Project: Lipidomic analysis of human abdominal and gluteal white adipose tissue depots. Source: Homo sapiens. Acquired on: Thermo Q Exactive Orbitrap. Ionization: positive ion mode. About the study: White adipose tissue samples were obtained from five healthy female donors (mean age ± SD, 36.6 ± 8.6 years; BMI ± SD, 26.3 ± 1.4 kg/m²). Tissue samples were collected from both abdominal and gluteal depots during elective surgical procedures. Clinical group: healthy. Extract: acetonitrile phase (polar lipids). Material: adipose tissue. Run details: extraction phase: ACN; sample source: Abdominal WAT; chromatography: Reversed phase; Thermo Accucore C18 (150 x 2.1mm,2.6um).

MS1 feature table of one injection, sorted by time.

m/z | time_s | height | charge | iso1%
376.2704 | 864 | 6.5e4 | - | -
457.2743 | 864 | 6.2e4 | - | -
291.1948 | 864 | 6.0e4 | - | -
615.9587 | 864 | 5.9e4 | - | -
363.2287 | 864 | 5.7e4 | - | -
283.2269 | 864 | 5.6e4 | - | -
294.2411 | 864 | 5.6e4 | - | -
1132.2985 | 867 | 1.2e5 | - | -
1013.6149 | 867 | 9.4e4 | - | -
328.0122 | 867 | 6.2e4 | - | -
298.2462 | 867 | 6.2e4 | - | -
773.5480 | 870 | 6.9e4 | - | -
356.3896 | 870 | 5.4e4 | - | -
787.5421 | 875 | 2.7e5 | - | -
765.5579 | 875 | 2.7e5 | - | -
782.5856 | 878 | 3.8e5 | 1 | 50
784.6684 | 878 | 1.7e5 | - | -
475.3110 | 878 | 5.3e4 | - | -
878.7021 | 883 | 6.1e4 | - | -
363.2531 | 883 | 6.0e4 | - | -
341.2331 | 883 | 4.8e4 | - | -
483.3426 | 888 | 6.3e4 | - | -
330.0093 | 888 | 5.4e4 | - | -
1070.3315 | 891 | 4.3e5 | 1 | 103
782.5714 | 891 | 6.5e4 | - | -
252.0508 | 891 | 6.1e4 | - | -
1136.8066 | 894 | 1.2e5 | - | -
453.8629 | 894 | 5.7e4 | - | -
293.1739 | 894 | 5.3e4 | - | -
362.2908 | 894 | 5.3e4 | - | -
427.2466 | 894 | 4.8e4 | - | -
299.0625 | 896 | 8.3e4 | - | -
631.8101 | 896 | 5.0e4 | - | -
344.8666 | 896 | 5.0e4 | - | -
563.8229 | 899 | 5.3e4 | - | -
453.1671 | 899 | 5.0e4 | - | -
497.4256 | 902 | 6.0e4 | - | -
638.6576 | 905 | 5.1e5 | 1 | 38
758.6079 | 905 | 1.5e5 | 1 | 47
372.1670 | 905 | 5.5e4 | - | -
891.6565 | 907 | 1.1e5 | - | -
640.5891 | 907 | 9.6e4 | - | -
781.9839 | 907 | 6.0e4 | - | -
637.9718 | 910 | 5.7e4 | - | -
255.1962 | 910 | 5.1e4 | - | -
298.2463 | 913 | 5.7e4 | - | -
619.5286 | 915 | 2.0e5 | - | -
688.5228 | 915 | 7.1e4 | - | -
867.7860 | 915 | 6.7e4 | - | -
662.5428 | 915 | 6.6e4 | - | -
878.7448 | 915 | 5.3e4 | - | -
934.2925 | 918 | 2.5e5 | 1 | 66
974.7515 | 918 | 1.4e5 | - | -
725.4701 | 918 | 7.0e4 | - | -
516.3924 | 918 | 6.1e4 | - | -
648.6303 | 921 | 1.5e5 | - | -
272.9450 | 921 | 1.2e5 | - | -
270.2150 | 921 | 6.8e4 | - | -
341.2328 | 921 | 5.8e4 | - | -
271.1899 | 921 | 5.4e4 | - | -
572.8488 | 923 | 7.7e4 | - | -
457.2744 | 923 | 5.5e4 | - | -
251.1646 | 923 | 4.7e4 | - | -
708.6151 | 926 | 2.4e5 | 1 | 48
713.5706 | 926 | 1.9e5 | - | -
408.9198 | 926 | 7.2e4 | - | -
521.9931 | 926 | 6.8e4 | - | -
396.9077 | 929 | 5.2e4 | - | -
293.1737 | 929 | 5.0e4 | - | -
687.5552 | 931 | 4.3e5 | 1 | 49
537.5729 | 934 | 1.7e5 | - | -
710.6298 | 934 | 9.7e4 | - | -
616.0515 | 934 | 5.2e4 | - | -
317.1156 | 937 | 8.8e4 | - | -
509.5059 | 939 | 4.9e5 | - | -
615.9590 | 939 | 5.6e4 | - | -
688.5231 | 939 | 5.0e4 | - | -
1145.3521 | 942 | 3.4e5 | 1 | 90
1144.3509 | 942 | 2.8e5 | - | -
656.5843 | 942 | 2.5e5 | 1 | 52
782.5852 | 945 | 4.5e5 | 1 | 54
787.5400 | 945 | 4.3e5 | 1 | 48
661.5397 | 945 | 1.6e5 | - | -
541.4516 | 945 | 6.0e4 | - | -
271.1897 | 945 | 4.7e4 | - | -
648.6311 | 947 | 1.6e5 | - | -
905.6705 | 947 | 1.2e5 | 1 | 60
385.1790 | 947 | 1.2e5 | - | -
622.6151 | 947 | 1.2e5 | - | -
644.5974 | 947 | 1.1e5 | - | -
1154.9200 | 947 | 6.2e4 | - | -
363.2532 | 947 | 5.4e4 | - | -
284.9620 | 947 | 5.1e4 | - | -
269.1754 | 950 | 5.4e4 | - | -
270.2149 | 950 | 5.1e4 | - | -
562.8192 | 950 | 4.9e4 | - | -
483.6479 | 953 | 1.1e5 | - | -
812.7013 | 953 | 9.6e4 | - | -
475.3109 | 953 | 5.5e4 | - | -
453.1670 | 953 | 4.8e4 | - | -
521.9935 | 956 | 6.2e4 | - | -
862.7519 | 956 | 6.1e4 | - | -
293.1739 | 956 | 5.7e4 | - | -
696.6152 | 958 | 5.8e4 | - | -
640.8357 | 958 | 4.9e4 | - | -
341.2330 | 964 | 5.4e4 | - | -
314.2777 | 966 | 5.6e4 | - | -
825.7757 | 966 | 5.2e4 | - | -
829.7180 | 969 | 2.4e5 | 1 | 54
672.5269 | 969 | 5.7e4 | - | -
282.2796 | 969 | 4.9e4 | - | -
880.7609 | 972 | 6.6e4 | - | -
670.5636 | 972 | 5.2e4 | - | -
502.4111 | 972 | 4.8e4 | - | -
1008.3110 | 974 | 3.0e5 | 1 | 96
982.1732 | 974 | 1.4e5 | - | -
299.0623 | 974 | 7.3e4 | - | -
358.1512 | 974 | 7.2e4 | - | -
427.2464 | 974 | 5.8e4 | - | -
532.8833 | 974 | 5.2e4 | - | -
362.2907 | 974 | 4.9e4 | - | -
267.1586 | 974 | 4.5e4 | - | -
483.9824 | 977 | 1.0e5 | - | -
514.8767 | 977 | 7.9e4 | - | -
457.2742 | 977 | 6.0e4 | - | -
453.1668 | 977 | 5.8e4 | - | -
460.9254 | 977 | 5.8e4 | - | -
582.8638 | 977 | 5.2e4 | - | -
411.1199 | 982 | 8.1e4 | - | -
474.9415 | 988 | 5.9e4 | - | -
684.6149 | 991 | 1.7e5 | 1 | 48
689.5704 | 991 | 1.2e5 | - | -
255.9787 | 991 | 4.9e4 | - | -
736.6466 | 993 | 2.0e5 | 1 | 48
741.6026 | 993 | 1.5e5 | 1 | 44
300.2175 | 993 | 4.9e4 | - | -
906.7769 | 993 | 4.9e4 | - | -
710.6308 | 996 | 2.2e5 | 1 | 56
715.5866 | 996 | 1.8e5 | 1 | 47
762.8214 | 996 | 5.2e4 | - | -
825.7757 | 996 | 4.9e4 | - | -
647.5601 | 998 | 1.5e5 | - | -
593.9454 | 1001 | 5.5e4 | - | -
762.6617 | 1006 | 8.5e4 | - | -
767.6177 | 1006 | 7.8e4 | - | -
328.2570 | 1006 | 4.8e4 | - | -
409.2726 | 1006 | 4.7e4 | - | -
615.9586 | 1009 | 5.8e4 | - | -
270.3161 | 1009 | 4.8e4 | - | -
372.1670 | 1012 | 5.4e4 | - | -
565.6038 | 1017 | 2.3e5 | - | -
516.3919 | 1017 | 6.1e4 | - | -
356.3891 | 1017 | 5.7e4 | - | -
737.5745 | 1023 | 2.0e5 | - | -
650.6456 | 1023 | 1.3e5 | - | -
672.6273 | 1023 | 1.1e5 | - | -
724.9680 | 1023 | 8.0e4 | 2 | 68
479.1074 | 1023 | 6.0e4 | - | -
729.6007 | 1023 | 5.8e4 | - | -
1083.3289 | 1025 | 4.8e5 | 1 | 103
1082.3290 | 1025 | 4.4e5 | - | -
1056.1797 | 1025 | 1.8e5 | - | -
732.6174 | 1025 | 1.7e5 | - | -
578.0407 | 1025 | 9.2e4 | 3 | 95
724.6458 | 1025 | 7.4e4 | - | -
270.2148 | 1025 | 6.7e4 | - | -
390.3224 | 1025 | 6.6e4 | - | -
532.8829 | 1025 | 6.1e4 | - | -
453.1669 | 1025 | 5.8e4 | - | -
341.2686 | 1025 | 5.2e4 | - | -
476.9068 | 1025 | 5.0e4 | - | -
698.6286 | 1028 | 7.3e4 | - | -
592.5423 | 1028 | 6.6e4 | - | -
453.3990 | 1028 | 6.4e4 | - | -
755.6186 | 1028 | 6.0e4 | - | -
670.5630 | 1028 | 5.6e4 | - | -
505.3909 | 1028 | 5.5e4 | - | -
478.1792 | 1028 | 5.0e4 | - | -
616.0511 | 1031 | 6.4e4 | - | -
457.2750 | 1031 | 6.2e4 | - | -
538.5398 | 1031 | 6.0e4 | - | -
267.1581 | 1031 | 5.4e4 | - | -
659.4832 | 1033 | 5.5e4 | - | -
374.0638 | 1036 | 5.6e4 | - | -
251.1640 | 1039 | 4.7e4 | - | -
538.3991 | 1039 | 4.5e4 | - | -
269.1751 | 1044 | 5.1e4 | - | -
333.3353 | 1044 | 4.2e4 | - | -
372.1669 | 1047 | 5.9e4 | - | -
392.2657 | 1047 | 5.3e4 | - | -
481.2853 | 1047 | 4.9e4 | - | -
743.6178 | 1050 | 2.0e5 | 1 | 62
429.8442 | 1050 | 4.9e4 | - | -
738.6623 | 1053 | 2.9e5 | 1 | 45
790.6934 | 1053 | 2.1e5 | 1 | 57
795.6490 | 1053 | 1.8e5 | 1 | 49
483.3428 | 1053 | 5.8e4 | - | -
712.6464 | 1055 | 2.4e5 | 1 | 49
717.6019 | 1055 | 1.7e5 | 1 | 58
421.3362 | 1055 | 4.8e4 | - | -
635.8812 | 1055 | 4.5e4 | - | -
764.6778 | 1058 | 3.4e5 | 1 | 53
769.6334 | 1058 | 2.9e5 | 1 | 50
356.2892 | 1058 | 4.7e4 | - | -
821.6647 | 1061 | 1.1e5 | - | -
518.4340 | 1061 | 4.3e4 | - | -
895.7403 | 1064 | 7.8e4 | - | -
698.5945 | 1064 | 6.4e4 | - | -
295.2125 | 1064 | 5.8e4 | - | -
526.3623 | 1066 | 6.1e4 | - | -
439.1513 | 1069 | 1.4e5 | - | -
493.1232 | 1069 | 1.1e5 | - | -
880.7610 | 1069 | 7.7e4 | - | -
561.1109 | 1069 | 7.2e4 | - | -
255.1958 | 1069 | 5.6e4 | - | -
255.9785 | 1069 | 5.4e4 | - | -
1156.3480 | 1072 | 4.3e5 | 1 | 103
357.1477 | 1072 | 3.6e5 | - | -
1129.4481 | 1072 | 2.2e5 | 1 | 95
1129.1881 | 1072 | 1.9e5 | - | -
726.6617 | 1072 | 8.9e4 | - | -
396.9076 | 1072 | 6.5e4 | - | -
531.4093 | 1072 | 6.1e4 | - | -
251.1642 | 1072 | 5.9e4 | - | -
267.1586 | 1072 | 5.7e4 | - | -
409.2725 | 1072 | 5.3e4 | - | -
1129.4201 | 1074 | 1.9e5 | 1 | 104
507.1391 | 1074 | 9.1e4 | - | -
842.7225 | 1074 | 8.0e4 | - | -
502.4112 | 1074 | 6.9e4 | - | -
270.2149 | 1074 | 6.3e4 | - | -
298.2462 | 1074 | 6.3e4 | - | -
415.1066 | 1074 | 6.2e4 | - | -
341.2328 | 1074 | 5.8e4 | - | -
619.3533 | 1074 | 5.7e4 | - | -
429.8442 | 1074 | 5.5e4 | - | -
701.4110 | 1074 | 4.8e4 | - | -
425.1354 | 1077 | 1.6e5 | - | -
757.6333 | 1077 | 1.0e5 | - | -
845.8013 | 1077 | 4.6e4 | - | -
753.6803 | 1080 | 6.2e4 | - | -
343.1321 | 1083 | 1.7e5 | - | -
894.7552 | 1083 | 7.0e4 | - | -
899.7112 | 1083 | 6.1e4 | - | -
825.7746 | 1083 | 5.7e4 | - | -
374.0638 | 1083 | 4.6e4 | - | -
637.4695 | 1085 | 6.3e4 | - | -
407.2841 | 1085 | 5.3e4 | - | -
796.7397 | 1085 | 4.8e4 | - | -
588.5532 | 1088 | 5.8e4 | - | -
307.1905 | 1088 | 4.9e4 | - | -
731.6170 | 1091 | 6.0e4 | - | -
773.5478 | 1091 | 5.5e4 | - | -
752.6776 | 1093 | 1.2e5 | - | -
294.2412 | 1093 | 5.7e4 | - | -
834.2417 | 1093 | 4.4e4 | - | -
409.2728 | 1096 | 5.5e4 | - | -
852.7982 | 1096 | 5.3e4 | - | -
916.2667 | 1099 | 2.6e5 | - | -
778.6935 | 1099 | 1.3e5 | 1 | 58
252.0506 | 1099 | 5.8e4 | - | -
896.7993 | 1099 | 5.8e4 | - | -
426.2191 | 1099 | 4.7e4 | - | -
783.6493 | 1101 | 1.2e5 | 1 | 58
804.7096 | 1101 | 6.9e4 | - | -
809.6650 | 1104 | 6.1e4 | - | -
270.3162 | 1104 | 5.2e4 | - | -
359.2054 | 1107 | 5.6e4 | - | -
328.2569 | 1107 | 5.3e4 | - | -
408.2308 | 1107 | 4.8e4 | - | -
261.0776 | 1107 | 4.8e4 | - | -
541.4516 | 1109 | 5.6e4 | - | -
657.5872 | 1109 | 4.9e4 | - | -
263.1649 | 1109 | 4.6e4 | - | -
752.7916 | 1109 | 4.1e4 | - | -
390.3224 | 1112 | 6.3e4 | - | -
531.4093 | 1112 | 5.6e4 | - | -
897.7580 | 1112 | 5.6e4 | - | -
575.1265 | 1112 | 5.3e4 | - | -
670.5636 | 1112 | 5.2e4 | - | -
839.6541 | 1115 | 1.3e5 | 1 | 49
839.7535 | 1115 | 8.2e4 | - | -
687.2031 | 1115 | 5.9e4 | - | -
714.4710 | 1115 | 5.8e4 | - | -
789.6223 | 1115 | 4.6e4 | - | -
787.6235 | 1117 | 8.5e4 | - | -
927.7284 | 1120 | 8.2e4 | - | -
862.7519 | 1120 | 5.4e4 | - | -
453.1670 | 1120 | 5.0e4 | - | -
488.9569 | 1120 | 4.4e4 | - | -
813.6395 | 1123 | 9.3e4 | 1 | 64
923.7747 | 1123 | 6.3e4 | - | -
421.8896 | 1123 | 5.4e4 | - | -
356.3894 | 1123 | 5.2e4 | - | -
906.7769 | 1123 | 4.5e4 | - | -
844.7411 | 1126 | 3.9e5 | 1 | 62
740.6779 | 1126 | 3.9e5 | 1 | 53
849.6962 | 1126 | 3.4e5 | 1 | 55
745.6332 | 1126 | 3.1e5 | 1 | 56
461.3283 | 1126 | 6.1e4 | - | -
319.2252 | 1126 | 4.4e4 | - | -
953.2761 | 1128 | 3.7e5 | 2 | 105
955.2750 | 1128 | 1.8e5 | - | -
464.8955 | 1128 | 7.6e4 | - | -
257.1367 | 1128 | 7.0e4 | - | -
865.6702 | 1128 | 6.4e4 | - | -
355.0708 | 1128 | 5.8e4 | - | -
582.8637 | 1128 | 5.6e4 | - | -
269.1755 | 1131 | 4.5e4 | - | -
251.1644 | 1131 | 4.4e4 | - | -
896.7700 | 1134 | 3.3e5 | 1 | 60
917.7009 | 1134 | 7.2e4 | - | -
670.5638 | 1134 | 5.7e4 | - | -
505.3914 | 1134 | 5.2e4 | - | -
672.5265 | 1134 | 4.9e4 | - | -
901.7275 | 1136 | 3.1e5 | 1 | 58
709.5167 | 1139 | 5.8e4 | - | -
532.4405 | 1139 | 5.2e4 | - | -
754.6931 | 1142 | 1.9e5 | - | -
759.6484 | 1142 | 1.4e5 | - | -
575.8488 | 1142 | 5.3e4 | - | -
476.3308 | 1142 | 5.1e4 | - | -
659.5155 | 1142 | 5.0e4 | - | -
362.2909 | 1142 | 5.0e4 | - | -
870.7577 | 1145 | 2.9e5 | 1 | 61
875.7122 | 1145 | 2.6e5 | 1 | 56
328.2572 | 1145 | 4.4e4 | - | -
532.3857 | 1145 | 4.3e4 | - | -
483.6481 | 1147 | 5.3e4 | - | -
439.3159 | 1147 | 5.1e4 | - | -
1142.3709 | 1150 | 3.2e5 | 1 | 105
699.7975 | 1150 | 5.1e4 | - | -
714.4703 | 1150 | 4.9e4 | - | -
615.5809 | 1153 | 5.3e4 | - | -
255.1961 | 1153 | 4.9e4 | - | -
402.8253 | 1155 | 4.3e4 | - | -
989.7863 | 1158 | 2.5e5 | 2 | 149
855.8302 | 1158 | 7.3e4 | - | -
837.7380 | 1158 | 4.9e4 | - | -
755.6964 | 1161 | 1.0e5 | - | -
760.6518 | 1161 | 7.4e4 | - | -
659.4837 | 1161 | 5.1e4 | - | -
613.5610 | 1161 | 4.6e4 | - | -
780.7090 | 1163 | 2.9e5 | 1 | 51
785.6645 | 1163 | 2.4e5 | 1 | 65
837.6951 | 1163 | 1.1e5 | 1 | 61
806.7247 | 1166 | 2.8e5 | 1 | 57
811.6806 | 1166 | 2.4e5 | 1 | 56
294.2411 | 1166 | 5.4e4 | - | -
307.1906 | 1166 | 4.8e4 | - | -
832.7405 | 1169 | 1.1e5 | 1 | 64
903.7260 | 1169 | 6.0e4 | - | -
922.7876 | 1171 | 1.4e5 | - | -
927.7423 | 1171 | 9.8e4 | 1 | 67
522.3857 | 1171 | 5.4e4 | - | -
476.3309 | 1174 | 6.0e4 | - | -
261.0929 | 1177 | 5.5e4 | - | -
578.0409 | 1177 | 5.5e4 | - | -
648.4640 | 1177 | 5.4e4 | - | -
841.6690 | 1179 | 2.4e5 | - | -
929.7426 | 1179 | 8.9e4 | - | -
893.8010 | 1179 | 6.9e4 | 1 | 72
532.8828 | 1179 | 5.2e4 | - | -
426.2189 | 1179 | 5.1e4 | - | -
445.6371 | 1179 | 5.0e4 | - | -
575.1262 | 1179 | 4.8e4 | - | -
400.8284 | 1179 | 4.4e4 | - | -
683.6024 | 1182 | 1.4e5 | 1 | 58
875.7852 | 1182 | 1.3e5 | - | -
251.1637 | 1182 | 5.0e4 | - | -
429.8443 | 1182 | 4.9e4 | - | -
867.6850 | 1184 | 3.9e5 | 1 | 48
1026.7950 | 1184 | 3.0e5 | 2 | 142
919.7168 | 1184 | 3.0e5 | 1 | 51
815.6543 | 1184 | 2.4e5 | 1 | 50
721.5551 | 1184 | 1.4e5 | - | -
728.6606 | 1184 | 1.1e5 | - | -
926.8204 | 1184 | 9.1e4 | - | -
852.7990 | 1184 | 6.3e4 | - | -
802.6899 | 1184 | 5.8e4 | - | -
479.1072 | 1184 | 5.4e4 | - | -
818.7819 | 1184 | 5.3e4 | - | -
282.2796 | 1184 | 5.1e4 | - | -
470.3336 | 1187 | 5.4e4 | - | -
964.7856 | 1187 | 4.8e4 | - | -
337.2165 | 1187 | 4.7e4 | - | -
698.5939 | 1190 | 6.6e4 | - | -
269.1753 | 1190 | 5.3e4 | - | -
701.2565 | 1190 | 5.1e4 | - | -
439.3157 | 1190 | 5.0e4 | - | -
274.2745 | 1190 | 5.0e4 | - | -
893.7005 | 1192 | 3.1e5 | 1 | 59
842.6726 | 1192 | 1.6e5 | - | -
974.8154 | 1192 | 5.4e4 | - | -
255.1960 | 1192 | 5.2e4 | - | -
635.8806 | 1192 | 5.2e4 | - | -
264.9288 | 1192 | 4.6e4 | - | -
773.6644 | 1195 | 5.3e5 | 1 | 57
699.7976 | 1198 | 4.7e4 | - | -
927.7436 | 1203 | 1.5e5 | - | -
